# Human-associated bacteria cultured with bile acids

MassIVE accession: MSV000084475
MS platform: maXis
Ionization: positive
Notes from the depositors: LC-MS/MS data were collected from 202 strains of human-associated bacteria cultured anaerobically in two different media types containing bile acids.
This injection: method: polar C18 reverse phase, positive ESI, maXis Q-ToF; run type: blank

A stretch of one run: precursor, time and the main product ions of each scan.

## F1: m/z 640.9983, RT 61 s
Peak;ProductMz;Height
1;238.876;22
2;407.857;29
3;446.872;32
4;476.796;26
5;490.362;30
6;502.421;24
7;504.763;25
8;517.471;24
9;581.905;22
10;591.434;28
11;596.157;22
12;602.026;100
13;603.018;28
14;623.025;23

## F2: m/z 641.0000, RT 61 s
Peak;ProductMz;Height
1;262.887;13
2;329.958;14
3;416.390;16
4;429.967;15
5;490.296;12
6;493.340;15
7;529.277;21
8;535.396;13
9;538.028;16
10;539.990;16
11;555.600;15
12;563.012;13
13;588.456;13
14;602.028;100

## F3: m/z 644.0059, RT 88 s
Peak;ProductMz;Height
1;214.990;9
2;252.961;14
3;303.038;12
4;311.959;14
5;366.784;10
6;386.997;10
7;410.315;9
8;421.060;14
9;477.725;11
10;531.817;12
11;558.842;11
12;582.029;21
13;602.027;59
14;644.014;100

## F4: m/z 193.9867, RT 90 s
Peak;ProductMz;Height
1;82.028;5
2;84.958;8
3;91.052;8
4;93.050;6
5;107.049;41
6;108.053;19
7;124.110;5
8;124.990;5
9;128.988;7
10;134.938;8
11;135.045;100
12;136.047;5
13;154.071;7
14;161.009;6

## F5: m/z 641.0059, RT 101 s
Peak;ProductMz;Height
1;304.057;10
2;357.077;12
3;374.025;10
4;376.005;10
5;378.955;14
6;402.951;10
7;434.964;11
8;455.979;10
9;477.008;9
10;513.909;9
11;523.298;11
12;583.014;14
13;602.026;100
14;603.036;12

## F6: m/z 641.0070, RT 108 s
Peak;ProductMz;Height
1;300.982;21
2;414.873;17
3;490.841;17
4;520.866;21
5;534.302;15
6;540.009;16
7;546.849;20
8;551.921;22
9;556.834;22
10;602.019;100
11;603.022;26
12;604.035;14
13;605.013;16
14;622.022;14

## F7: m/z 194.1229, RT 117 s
Peak;ProductMz;Height
1;76.927;8
2;105.067;8
3;106.052;10
4;107.049;40
5;124.112;9
6;126.057;9
7;134.961;8
8;135.043;100
9;136.049;15
10;150.013;8
11;159.982;15
12;160.907;8
13;186.945;9
14;194.120;12

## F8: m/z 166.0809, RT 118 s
Peak;ProductMz;Height
1;78.948;8
2;80.945;13
3;84.958;100
4;85.960;7
5;90.946;7
6;100.025;6
7;105.003;6
8;120.081;47
9;121.079;7
10;124.074;7
11;131.025;10
12;139.127;14
13;145.987;8
14;149.070;7

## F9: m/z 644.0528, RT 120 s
Peak;ProductMz;Height
1;305.994;27
2;386.807;23
3;393.970;20
4;409.876;26
5;475.808;21
6;476.902;24
7;504.921;22
8;517.997;42
9;542.997;21
10;561.249;24
11;561.999;21
12;602.016;100
13;603.023;39
14;622.024;27

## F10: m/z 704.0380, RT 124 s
Peak;ProductMz;Height
1;83.059;13
2;367.046;17
3;390.979;11
4;435.993;15
5;469.913;11
6;519.925;11
7;602.018;29
8;603.034;23
9;622.034;12
10;623.054;11
11;643.951;13
12;644.013;100
13;645.021;14
14;670.008;11

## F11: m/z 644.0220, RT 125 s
Peak;ProductMz;Height
1;214.945;11
2;227.040;12
3;250.916;13
4;283.055;11
5;336.916;11
6;435.992;13
7;457.409;12
8;482.809;12
9;485.840;13
10;492.892;12
11;518.852;15
12;602.026;38
13;603.017;13
14;644.018;100

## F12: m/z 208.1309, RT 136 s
Peak;ProductMz;Height
1;98.065;10
2;104.862;5
3;105.072;15
4;107.048;41
5;121.063;9
6;131.005;9
7;134.099;6
8;146.992;5
9;147.080;8
10;149.011;9
11;149.060;100
12;150.073;8
13;183.152;8
14;190.945;10
